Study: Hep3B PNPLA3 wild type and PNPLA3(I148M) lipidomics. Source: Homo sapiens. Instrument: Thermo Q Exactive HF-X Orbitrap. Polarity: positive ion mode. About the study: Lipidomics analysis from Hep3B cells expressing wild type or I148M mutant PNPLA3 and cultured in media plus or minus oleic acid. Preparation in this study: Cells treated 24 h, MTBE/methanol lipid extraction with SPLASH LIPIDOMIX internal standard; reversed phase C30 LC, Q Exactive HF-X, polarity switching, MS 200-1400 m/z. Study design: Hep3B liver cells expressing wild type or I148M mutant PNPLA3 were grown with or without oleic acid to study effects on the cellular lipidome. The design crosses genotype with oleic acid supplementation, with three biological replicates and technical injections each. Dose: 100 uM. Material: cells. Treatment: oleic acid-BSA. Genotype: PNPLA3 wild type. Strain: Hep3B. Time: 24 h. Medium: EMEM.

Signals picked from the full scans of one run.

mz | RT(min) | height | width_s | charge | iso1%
217.1045 | 0.88 | 1.5e7 | 8 | 1 | 9
299.1098 | 0.96 | 9.7e6 | 6 | 1 | 12
273.1669 | 0.96 | 9.0e6 | 6 | 1 | 12
459.2484 | 1.12 | 2.0e7 | 10 | 1 | 28
415.2110 | 1.13 | 6.9e7 | 10 | - | -
460.2686 | 1.13 | 6.2e7 | 10 | 1 | 29
432.2376 | 1.13 | 3.7e7 | 10 | 1 | 26
453.1669 | 1.13 | 1.0e7 | 10 | 1 | 28
437.1929 | 1.16 | 1.2e7 | 10 | 1 | 28
416.2143 | 1.18 | 1.8e7 | 10 | - | -
337.1042 | 1.21 | 9.5e6 | 8 | 1 | 19
244.2059 | 1.31 | 1.6e7 | 4 | 1 | 18
365.1358 | 1.50 | 1.0e7 | 10 | 1 | 23
282.2789 | 2.02 | 1.3e7 | 7 | 1 | 20
300.2895 | 2.02 | 1.3e7 | 6 | 1 | 19
496.3393 | 2.58 | 1.4e8 | 10 | 1 | 28
454.2923 | 2.63 | 9.7e6 | 7 | 1 | 24
529.3988 | 2.72 | 1.6e8 | 10 | 1 | 30
464.3578 | 2.72 | 1.3e7 | 14 | 1 | 26
551.3807 | 2.72 | 8.9e6 | 8 | 1 | 27
522.3553 | 2.73 | 5.4e7 | 11 | 1 | 29
528.3927 | 2.73 | 1.1e7 | 10 | - | -
487.3519 | 2.78 | 1.5e7 | 7 | 1 | 26
480.3081 | 2.80 | 1.2e7 | 8 | 1 | 25
524.3709 | 3.99 | 2.1e8 | 12 | 1 | 30
546.3527 | 3.99 | 1.3e7 | 11 | 1 | 29
482.3240 | 4.06 | 2.0e7 | 7 | 1 | 26
436.3416 | 5.66 | 1.3e7 | 17 | - | -
391.2838 | 5.79 | 1.1e8 | 12 | 1 | 26
413.2658 | 5.79 | 6.1e7 | 14 | 1 | 26
803.5426 | 5.79 | 4.5e7 | 14 | 1 | 53
429.2398 | 5.79 | 2.7e7 | 14 | 1 | 29
454.2923 | 5.79 | 1.7e7 | 14 | 1 | 29
798.5872 | 5.79 | 1.0e7 | 11 | 1 | 57
701.6187 | 6.22 | 2.2e7 | 30 | 1 | 49
681.6501 | 6.24 | 1.0e7 | 22 | 1 | 49
701.6188 | 7.14 | 3.1e7 | 52 | 1 | 50
681.6502 | 7.14 | 1.1e7 | 51 | 1 | 46
884.5433 | 7.51 | 1.1e7 | 6 | 1 | 57
752.5221 | 8.54 | 1.1e7 | 14 | 1 | 48
778.5377 | 8.81 | 4.2e7 | 17 | 1 | 49
838.5587 | 8.95 | 9.9e7 | 7 | 1 | 52
339.2890 | 8.95 | 4.8e7 | 7 | 1 | 21
385.2733 | 8.95 | 4.0e7 | 7 | 1 | 27
821.5321 | 8.95 | 2.7e7 | 7 | 1 | 49
843.5137 | 8.95 | 1.0e7 | 10 | 1 | 49
675.5432 | 8.96 | 1.2e8 | 9 | 1 | 43
678.5063 | 9.20 | 1.0e8 | 13 | 1 | 41
701.5588 | 9.22 | 1.8e8 | 11 | 1 | 43
723.5405 | 9.22 | 1.2e7 | 11 | 1 | 44
764.5432 | 9.23 | 1.0e7 | 15 | 1 | 42
736.4905 | 9.26 | 1.0e7 | 7 | 1 | 48
804.5532 | 9.43 | 6.2e7 | 13 | 1 | 53
762.5062 | 9.45 | 1.9e7 | 14 | 1 | 47
790.5582 | 9.45 | 1.0e7 | 8 | 1 | 52
726.5040 | 9.47 | 1.8e7 | 16 | 1 | 44
704.5220 | 9.49 | 2.5e8 | 17 | 1 | 43
754.5376 | 9.49 | 4.4e7 | 13 | 1 | 46
808.5116 | 9.61 | 1.8e7 | 8 | 1 | 46
753.5229 | 9.72 | 9.0e6 | 26 | - | -
834.5272 | 9.73 | 1.8e7 | 8 | 1 | 56
752.5196 | 9.76 | 2.0e7 | 25 | - | -
876.5590 | 9.78 | 1.9e7 | 6 | 1 | 51
599.5030 | 9.78 | 1.7e7 | 5 | 1 | 48
711.5405 | 9.79 | 8.6e6 | 10 | 1 | 47
738.5054 | 9.81 | 2.9e7 | 7 | 1 | 46
689.5588 | 9.82 | 1.5e8 | 12 | 1 | 42
730.5377 | 9.83 | 3.4e8 | 22 | 1 | 44
902.5749 | 9.89 | 9.0e7 | 7 | 1 | 53
625.5188 | 9.89 | 6.8e7 | 7 | 1 | 47
885.5483 | 9.91 | 2.9e7 | 7 | 1 | 48
784.5118 | 9.97 | 2.7e7 | 8 | 1 | 48
734.4963 | 9.97 | 1.8e7 | 10 | 1 | 44
692.5223 | 10.03 | 3.6e7 | 13 | 1 | 42
756.5534 | 10.04 | 8.4e7 | 46 | 1 | 50
810.5275 | 10.09 | 4.9e7 | 8 | 1 | 51
760.5126 | 10.10 | 1.1e7 | 12 | 1 | 42
780.5535 | 10.16 | 6.1e8 | 13 | 1 | 50
802.5352 | 10.16 | 3.3e7 | 12 | 1 | 48
1024.6775 | 10.16 | 2.1e7 | 9 | 1 | 65
806.5689 | 10.25 | 3.4e8 | 13 | 1 | 51
828.5508 | 10.25 | 1.7e7 | 11 | 1 | 53
738.5065 | 10.28 | 1.6e8 | 7 | 1 | 47
597.4875 | 10.28 | 9.6e6 | 7 | 1 | 48
718.5377 | 10.36 | 8.8e7 | 21 | 1 | 44
768.5542 | 10.36 | 1.5e7 | 14 | 1 | 53
313.2734 | 10.37 | 1.3e7 | 8 | 1 | 20
766.5600 | 10.37 | 1.1e7 | 9 | 1 | 57
764.5220 | 10.39 | 3.5e8 | 8 | 1 | 48
623.5028 | 10.39 | 1.5e7 | 8 | 1 | 46
1528.0375 | 10.39 | 1.1e7 | 5 | 1 | 107
749.5324 | 10.39 | 8.3e6 | 7 | 1 | 38
902.5745 | 10.45 | 1.0e7 | 6 | 1 | 55
685.6238 | 10.48 | 4.5e7 | 15 | 1 | 46
784.5751 | 10.48 | 9.5e6 | 13 | - | -
667.6132 | 10.48 | 9.3e6 | 15 | 1 | 46
665.6552 | 10.49 | 9.8e6 | 13 | 1 | 52
744.5534 | 10.50 | 7.9e7 | 11 | 1 | 46
794.5748 | 10.50 | 3.2e7 | 12 | 1 | 36
797.5300 | 10.50 | 1.4e7 | 10 | - | -
904.5894 | 10.50 | 1.1e7 | 7 | 1 | 47
627.5342 | 10.50 | 1.0e7 | 6 | 1 | 42
339.2891 | 10.55 | 2.6e8 | 11 | 1 | 23
792.5744 | 10.55 | 1.9e8 | 11 | 1 | 47
775.5478 | 10.55 | 7.4e7 | 11 | 1 | 49
1567.1162 | 10.55 | 8.7e6 | 7 | 1 | 78
1478.1150 | 10.58 | 1.5e7 | 6 | 1 | 95
752.5208 | 10.59 | 9.0e6 | 10 | 1 | 55
703.6319 | 10.61 | 9.9e6 | 11 | 1 | 41
703.5744 | 10.64 | 1.5e9 | 11 | 1 | 44
1406.1415 | 10.64 | 1.9e7 | 9 | 1 | 86
570.5469 | 10.68 | 4.8e7 | 7 | 1 | 38
759.5872 | 10.68 | 3.2e7 | 7 | 1 | 47
703.6469 | 10.68 | 1.2e7 | 12 | - | -
742.5618 | 10.68 | 8.3e6 | 6 | 1 | 33
725.5562 | 10.70 | 4.3e7 | 11 | 1 | 45
812.5433 | 10.70 | 8.5e6 | 7 | 1 | 53
518.4929 | 10.71 | 8.9e6 | 5 | 1 | 36
685.6240 | 10.72 | 2.7e7 | 10 | 1 | 51
770.5690 | 10.72 | 1.8e7 | 12 | 1 | 51
806.5689 | 10.74 | 6.4e8 | 10 | 1 | 52
828.5506 | 10.74 | 2.8e7 | 7 | 1 | 55
1612.1302 | 10.75 | 8.5e6 | 4 | 1 | 97
1512.0987 | 10.77 | 1.5e7 | 6 | 1 | 102
706.5378 | 10.83 | 1.3e9 | 12 | 1 | 43
738.6463 | 10.83 | 1.6e8 | 10 | 1 | 45
728.5196 | 10.83 | 8.0e7 | 9 | 1 | 42
369.3513 | 10.83 | 2.3e7 | 7 | 1 | 31
854.5666 | 10.83 | 9.1e6 | 9 | - | -
832.5845 | 10.86 | 2.7e8 | 12 | 1 | 52
1412.0679 | 10.87 | 2.2e7 | 10 | 1 | 94
1538.1154 | 10.89 | 9.0e6 | 10 | 1 | 100
754.5356 | 10.90 | 2.8e7 | 12 | 1 | 45
1438.0839 | 10.90 | 2.1e7 | 6 | 1 | 88
1528.0372 | 10.92 | 1.7e7 | 5 | 1 | 84
1470.0527 | 10.92 | 1.4e7 | 6 | 1 | 93
764.5220 | 10.93 | 5.5e8 | 6 | 1 | 49
1496.0683 | 10.93 | 2.4e7 | 7 | 1 | 111
623.5029 | 10.93 | 2.0e7 | 6 | 1 | 46
700.5725 | 10.93 | 1.9e7 | 6 | 1 | 47
1554.0538 | 10.95 | 1.2e7 | 7 | 1 | 111
729.5903 | 10.96 | 7.3e7 | 10 | 1 | 47
790.5376 | 11.02 | 6.2e8 | 8 | 1 | 50
1522.0840 | 11.02 | 4.6e7 | 8 | 1 | 80
1580.0679 | 11.02 | 1.9e7 | 6 | 1 | 101
649.5190 | 11.02 | 1.8e7 | 9 | 1 | 53
928.5912 | 11.06 | 1.0e7 | 6 | 1 | 45
732.5535 | 11.11 | 2.2e9 | 21 | 1 | 44
782.5689 | 11.11 | 7.2e8 | 11 | 1 | 49
1464.0996 | 11.12 | 5.0e7 | 17 | 1 | 86
1514.1150 | 11.12 | 3.1e7 | 10 | 1 | 96
1490.1156 | 11.14 | 3.3e7 | 17 | - | -
1492.1229 | 11.14 | 1.5e7 | 16 | 1 | 39
732.4926 | 11.14 | 9.3e6 | 20 | - | -
1540.1310 | 11.17 | 1.9e7 | 12 | 1 | 94
690.5068 | 11.18 | 4.3e7 | 18 | 1 | 43
1491.1192 | 11.20 | 3.1e7 | 17 | - | -
808.5846 | 11.24 | 4.8e8 | 11 | 1 | 50
758.4883 | 11.24 | 8.5e6 | 29 | - | -
836.5431 | 11.25 | 7.9e7 | 8 | 1 | 51
1566.1466 | 11.25 | 1.1e7 | 11 | 1 | 107
603.5342 | 11.27 | 3.4e7 | 6 | 1 | 44
880.5902 | 11.27 | 3.0e7 | 7 | 1 | 54
863.5626 | 11.27 | 1.2e7 | 8 | 1 | 55
758.5692 | 11.28 | 1.2e9 | 29 | 1 | 47
705.5901 | 11.28 | 6.8e7 | 10 | 1 | 45
1517.1353 | 11.30 | 1.5e7 | 23 | 1 | 55
1472.0676 | 11.30 | 9.4e6 | 11 | 1 | 119
740.5220 | 11.31 | 5.0e8 | 7 | 1 | 45
1498.0844 | 11.31 | 2.3e7 | 9 | 1 | 86
599.5030 | 11.33 | 2.9e7 | 7 | 1 | 39
1480.0371 | 11.33 | 1.5e7 | 5 | 1 | 84
1506.0529 | 11.34 | 1.6e7 | 6 | 1 | 105
762.5280 | 11.35 | 4.1e7 | 16 | 1 | 42
834.6002 | 11.37 | 2.5e7 | 17 | 1 | 53
904.5906 | 11.41 | 1.8e8 | 7 | 1 | 55
627.5344 | 11.41 | 1.5e8 | 7 | 1 | 46
887.5641 | 11.41 | 5.9e7 | 7 | 1 | 59
1653.0962 | 11.41 | 2.5e7 | 6 | 1 | 99
1524.1004 | 11.43 | 2.2e7 | 11 | 1 | 96
766.5375 | 11.44 | 9.4e8 | 10 | 1 | 48
625.5189 | 11.44 | 4.2e7 | 10 | 1 | 46
1532.0691 | 11.44 | 4.1e7 | 7 | 1 | 93
577.5189 | 11.47 | 7.4e7 | 9 | 1 | 43
749.5328 | 11.47 | 1.0e7 | 10 | 1 | 60
1550.1166 | 11.47 | 9.6e6 | 9 | 1 | 93
788.5443 | 11.51 | 3.8e7 | 11 | 1 | 48
792.5517 | 11.53 | 9.4e7 | 8 | 1 | 48
784.5848 | 11.56 | 6.4e8 | 15 | 1 | 49
716.5224 | 11.56 | 1.2e8 | 11 | 1 | 44
680.4798 | 11.56 | 9.6e6 | 11 | 1 | 43
575.5029 | 11.56 | 8.7e6 | 11 | 1 | 57
717.5895 | 11.57 | 3.0e7 | 13 | 1 | 48
663.4534 | 11.57 | 2.0e7 | 13 | 1 | 49
787.5939 | 11.57 | 1.7e7 | 14 | 1 | 15
806.5669 | 11.57 | 1.6e7 | 27 | 1 | 48
603.5344 | 11.62 | 4.3e7 | 9 | 1 | 44
792.5763 | 11.63 | 2.6e7 | 6 | 1 | 52
812.5431 | 11.65 | 1.3e8 | 10 | 1 | 49
742.5379 | 11.66 | 3.3e8 | 8 | 1 | 47
601.5187 | 11.66 | 2.0e7 | 8 | 1 | 46
748.5273 | 11.69 | 1.4e7 | 8 | - | -
838.5585 | 11.72 | 3.6e7 | 10 | 1 | 50
796.5844 | 11.72 | 1.1e7 | 12 | 1 | 52
720.5535 | 11.73 | 1.5e8 | 11 | 1 | 42
778.5377 | 11.78 | 1.6e7 | 6 | 1 | 44
753.6130 | 11.79 | 8.1e8 | 13 | 1 | 44
754.5365 | 11.79 | 1.3e7 | 13 | 1 | 46
752.6068 | 11.81 | 5.1e7 | 12 | - | -
775.5945 | 11.81 | 1.9e7 | 19 | - | -
834.6001 | 11.85 | 3.0e7 | 17 | 1 | 55
776.5987 | 11.85 | 9.1e6 | 16 | - | -
746.5693 | 11.88 | 3.9e8 | 18 | 1 | 46
809.5879 | 11.88 | 4.2e7 | 16 | - | -
711.5659 | 11.91 | 2.0e7 | 8 | 1 | 45
339.2891 | 11.97 | 9.6e6 | 10 | 1 | 24
810.6000 | 11.98 | 1.7e8 | 21 | 1 | 52
820.6072 | 11.98 | 8.4e6 | 9 | 1 | 50
704.5221 | 12.00 | 1.5e7 | 10 | 1 | 45
766.5379 | 12.02 | 1.7e8 | 8 | 1 | 49
906.6061 | 12.02 | 2.4e7 | 7 | 1 | 52
629.5500 | 12.02 | 2.2e7 | 7 | 1 | 46
889.5795 | 12.02 | 8.5e6 | 6 | 1 | 48
772.5847 | 12.05 | 2.1e8 | 20 | 1 | 48
792.5527 | 12.07 | 3.4e7 | 12 | 1 | 51
768.5527 | 12.08 | 1.6e8 | 10 | 1 | 47
796.5845 | 12.08 | 2.1e7 | 15 | 1 | 50
730.5380 | 12.11 | 3.7e7 | 10 | 1 | 44
780.5525 | 12.15 | 2.0e7 | 11 | 1 | 52
520.5087 | 12.17 | 8.8e7 | 7 | 1 | 37
754.5378 | 12.17 | 7.8e7 | 8 | 1 | 49
538.5192 | 12.17 | 7.0e7 | 8 | 1 | 38
560.5010 | 12.17 | 2.8e7 | 8 | 1 | 36
1098.0131 | 12.17 | 1.4e7 | 6 | 1 | 74
750.5434 | 12.20 | 1.2e7 | 10 | 1 | 46
685.6239 | 12.24 | 8.4e6 | 36 | - | -
814.5589 | 12.26 | 3.5e7 | 12 | 1 | 46
701.6187 | 12.32 | 1.5e7 | 27 | - | -
798.6002 | 12.36 | 2.3e7 | 15 | 1 | 50
768.5900 | 12.38 | 8.3e6 | 11 | 1 | 51
794.6056 | 12.42 | 1.4e7 | 9 | 1 | 53
718.5736 | 12.42 | 8.5e6 | 12 | 1 | 42
860.6160 | 12.43 | 3.6e7 | 5 | 1 | 59
731.6061 | 12.45 | 2.6e8 | 6 | 1 | 44
834.6003 | 12.45 | 9.5e7 | 5 | 1 | 53
836.6150 | 12.45 | 8.5e7 | 6 | 1 | 49
756.5517 | 12.45 | 2.2e7 | 5 | 1 | 47
734.5692 | 12.48 | 1.3e9 | 6 | 1 | 45
1468.1309 | 12.48 | 2.0e7 | 4 | 1 | 89
1494.1465 | 12.51 | 6.1e7 | 5 | 1 | 91
862.6299 | 12.52 | 1.3e7 | 13 | 1 | 60
760.5848 | 12.55 | 3.8e9 | 14 | 1 | 47
783.5709 | 12.55 | 1.1e7 | 17 | - | -
1520.1627 | 12.58 | 1.6e8 | 9 | 1 | 96
760.6482 | 12.58 | 1.7e7 | 15 | 1 | 44
760.6900 | 12.58 | 1.0e7 | 14 | 1 | 53
818.5694 | 12.59 | 1.8e7 | 9 | 1 | 57
764.5962 | 12.59 | 1.5e7 | 12 | 1 | 17
754.4880 | 12.59 | 1.3e7 | 11 | - | -
766.7552 | 12.59 | 1.3e7 | 11 | - | -
760.5207 | 12.61 | 2.0e7 | 13 | - | -
792.5531 | 12.62 | 1.2e8 | 7 | 1 | 51
1552.1306 | 12.62 | 1.5e7 | 9 | 1 | 105
1546.1781 | 12.68 | 8.8e7 | 12 | 1 | 94
786.6004 | 12.72 | 2.4e9 | 16 | 1 | 50
1572.1938 | 12.72 | 5.4e7 | 10 | 1 | 94
790.6129 | 12.72 | 1.1e7 | 16 | 1 | 20
786.5149 | 12.75 | 1.6e7 | 14 | 1 | 54
789.6094 | 12.77 | 6.7e7 | 16 | - | -
808.5822 | 12.77 | 1.7e7 | 15 | 1 | 44
787.6890 | 12.77 | 9.1e6 | 16 | - | -
786.6669 | 12.78 | 1.2e7 | 11 | 1 | 51
820.5850 | 12.78 | 1.1e7 | 8 | 1 | 58
718.5378 | 12.80 | 3.3e8 | 9 | 1 | 42
577.5187 | 12.80 | 3.0e7 | 9 | 1 | 41
757.6218 | 12.80 | 1.7e7 | 11 | 1 | 47
605.5501 | 12.80 | 1.6e7 | 6 | 1 | 31
882.6065 | 12.80 | 8.8e6 | 7 | 1 | 70
1504.1310 | 12.81 | 2.6e7 | 14 | 1 | 114
1478.1154 | 12.81 | 1.0e7 | 10 | 1 | 97
1462.0833 | 12.86 | 1.3e7 | 8 | 1 | 93
836.6159 | 12.87 | 3.0e7 | 29 | 1 | 50
1530.1464 | 12.90 | 3.2e7 | 10 | 1 | 87
744.5535 | 12.91 | 1.0e9 | 9 | 1 | 47
1488.0997 | 12.91 | 5.8e7 | 7 | 1 | 89
766.5354 | 12.91 | 1.2e7 | 9 | 1 | 36
603.5343 | 12.93 | 6.3e7 | 9 | 1 | 41
810.6001 | 12.96 | 1.3e8 | 17 | 1 | 53
794.5685 | 12.98 | 1.0e8 | 7 | 1 | 48
1512.1002 | 12.98 | 3.0e7 | 7 | 1 | 97
983.8744 | 12.98 | 2.7e7 | 9 | 1 | 65
1554.1465 | 13.01 | 1.6e7 | 11 | 1 | 95
768.5535 | 13.04 | 1.3e9 | 9 | 1 | 49
1536.0999 | 13.04 | 8.2e7 | 7 | 1 | 101
627.5343 | 13.04 | 6.4e7 | 7 | 1 | 43
1528.1307 | 13.04 | 1.3e7 | 11 | 1 | 99
790.5619 | 13.13 | 3.4e7 | 17 | 1 | 49
733.6212 | 13.13 | 1.3e7 | 12 | 1 | 42
812.6157 | 13.15 | 8.3e7 | 50 | 1 | 52
605.5501 | 13.15 | 2.0e7 | 10 | 1 | 47
684.5558 | 13.17 | 1.4e7 | 9 | 1 | 45
744.5537 | 13.28 | 1.7e8 | 8 | 1 | 47
603.5343 | 13.28 | 1.1e7 | 8 | 1 | 49
758.2217 | 13.35 | 9.4e6 | 14 | - | -
808.5823 | 13.38 | 2.3e7 | 24 | 1 | 52
782.5672 | 13.38 | 1.7e7 | 29 | 1 | 51
631.5657 | 13.38 | 1.5e7 | 5 | 1 | 47
908.6217 | 13.38 | 1.3e7 | 6 | 1 | 59
776.5589 | 13.42 | 1.0e7 | 9 | 1 | 51
756.5532 | 13.42 | 9.0e6 | 10 | 1 | 47
745.6213 | 13.47 | 1.1e7 | 16 | 1 | 46
605.4540 | 13.53 | 8.6e6 | 8 | 1 | 38
589.4800 | 13.54 | 3.0e7 | 8 | 1 | 37
584.5246 | 13.54 | 2.0e7 | 8 | 1 | 39
1155.9711 | 13.54 | 1.1e7 | 7 | 1 | 75
748.5850 | 13.59 | 4.7e7 | 16 | 1 | 42
718.5740 | 13.59 | 1.2e7 | 19 | 1 | 43
758.5693 | 13.63 | 2.2e7 | 12 | 1 | 46
796.5832 | 13.63 | 2.0e7 | 13 | 1 | 47
660.5560 | 13.65 | 3.1e7 | 8 | 1 | 45
665.5113 | 13.65 | 1.6e7 | 9 | 1 | 46
774.6006 | 13.66 | 1.7e8 | 22 | 1 | 49
800.6160 | 13.66 | 6.2e7 | 18 | 1 | 49
732.5535 | 13.66 | 4.1e7 | 10 | 1 | 42
794.5690 | 13.66 | 2.3e7 | 8 | 1 | 55
770.5694 | 13.68 | 1.4e8 | 8 | 1 | 49
838.6315 | 13.68 | 2.4e7 | 18 | 1 | 52
744.5902 | 13.70 | 1.0e7 | 18 | 1 | 43
686.5718 | 13.74 | 1.5e7 | 7 | 1 | 45
610.5403 | 13.78 | 4.2e7 | 13 | 1 | 42
311.2578 | 13.78 | 1.1e7 | 14 | 1 | 21
615.4957 | 13.80 | 3.9e7 | 14 | 1 | 41
339.2892 | 13.80 | 1.5e7 | 19 | 1 | 22
1208.0023 | 13.80 | 1.4e7 | 7 | 1 | 89
631.4696 | 13.80 | 1.2e7 | 14 | 1 | 45
575.5031 | 13.80 | 1.0e7 | 13 | 1 | 41
752.5589 | 13.83 | 1.4e7 | 6 | 1 | 42
864.6477 | 13.83 | 8.5e6 | 25 | 1 | 53
782.5686 | 13.87 | 1.7e7 | 10 | 1 | 47
548.5400 | 13.92 | 2.0e7 | 7 | 1 | 38
588.5325 | 13.92 | 1.2e7 | 7 | 1 | 44
566.5506 | 13.93 | 1.8e7 | 7 | 1 | 39
720.5897 | 13.98 | 1.1e7 | 23 | 1 | 44
746.6053 | 13.99 | 2.9e7 | 25 | 1 | 48
641.5113 | 13.99 | 2.9e7 | 7 | 1 | 42
636.5560 | 13.99 | 2.6e7 | 7 | 1 | 45
657.4853 | 13.99 | 9.5e6 | 7 | 1 | 44
796.5847 | 14.13 | 3.3e7 | 7 | 1 | 52
770.5694 | 14.18 | 6.8e7 | 7 | 1 | 48
785.6530 | 14.23 | 6.7e7 | 11 | 1 | 49
759.6372 | 14.30 | 9.5e7 | 18 | 1 | 49
810.5980 | 14.30 | 3.7e7 | 12 | 1 | 48
784.5835 | 14.33 | 8.3e6 | 9 | 1 | 48
822.5996 | 14.34 | 2.1e7 | 7 | 1 | 59
836.6136 | 14.36 | 2.0e7 | 13 | 1 | 52
814.6315 | 14.37 | 5.3e8 | 15 | 1 | 51
762.6004 | 14.37 | 1.9e8 | 13 | 1 | 48
720.5530 | 14.37 | 1.1e7 | 7 | 1 | 48
811.6683 | 14.39 | 1.4e8 | 14 | 1 | 53
788.6819 | 14.39 | 9.2e6 | 14 | 1 | 43
772.5848 | 14.40 | 1.5e8 | 8 | 1 | 48
790.6222 | 14.45 | 9.9e7 | 27 | 1 | 22
1534.1783 | 14.48 | 1.0e7 | 9 | 1 | 102
746.5691 | 14.49 | 3.7e8 | 9 | 1 | 45
605.5499 | 14.49 | 2.6e7 | 9 | 1 | 43
1492.1310 | 14.49 | 1.1e7 | 6 | 1 | 79
768.5513 | 14.49 | 9.5e6 | 10 | 1 | 49
788.6160 | 14.52 | 7.5e8 | 27 | 1 | 49
822.5999 | 14.54 | 3.5e7 | 8 | 1 | 56
832.2402 | 14.58 | 1.4e7 | 12 | 1 | 82
785.6531 | 14.71 | 7.6e7 | 15 | 1 | 50
796.5846 | 14.71 | 2.1e7 | 7 | 1 | 54
840.6469 | 14.79 | 8.8e6 | 29 | 1 | 53
1134.7872 | 14.95 | 2.7e7 | 6 | 1 | 69
688.5872 | 14.98 | 9.0e6 | 7 | 1 | 48
772.5849 | 15.04 | 2.6e7 | 8 | 1 | 48
714.6029 | 15.04 | 2.3e7 | 6 | 1 | 50
719.5583 | 15.04 | 1.6e7 | 5 | 1 | 50
799.6685 | 15.07 | 5.2e7 | 13 | 1 | 53
1186.0182 | 15.12 | 9.3e6 | 6 | 1 | 74
633.4853 | 15.14 | 1.3e7 | 8 | 1 | 40
586.5403 | 15.14 | 1.2e7 | 6 | 1 | 42
617.5112 | 15.15 | 4.6e7 | 9 | 1 | 45
1212.0337 | 15.15 | 2.0e7 | 7 | 1 | 78
612.5560 | 15.16 | 1.5e8 | 7 | 1 | 42
313.2734 | 15.16 | 6.6e7 | 7 | 1 | 20
577.5188 | 15.16 | 6.1e7 | 6 | 1 | 40
1207.0782 | 15.16 | 1.9e7 | 5 | 1 | 80
1108.7714 | 15.18 | 1.9e7 | 7 | 1 | 69
1233.0938 | 15.21 | 2.2e7 | 6 | 1 | 84
1238.0493 | 15.21 | 1.8e7 | 7 | 1 | 82
638.5715 | 15.23 | 4.2e8 | 6 | 1 | 43
339.2891 | 15.23 | 2.4e8 | 8 | 1 | 23
603.5343 | 15.23 | 1.1e8 | 6 | 1 | 43
621.5448 | 15.23 | 1.5e7 | 7 | 1 | 47
643.5266 | 15.24 | 6.3e7 | 9 | 1 | 44
1259.1094 | 15.24 | 3.5e7 | 5 | 1 | 86
1264.0646 | 15.25 | 2.5e7 | 7 | 1 | 86
659.5006 | 15.25 | 1.8e7 | 10 | 1 | 44
662.5714 | 15.28 | 6.2e7 | 5 | 1 | 47
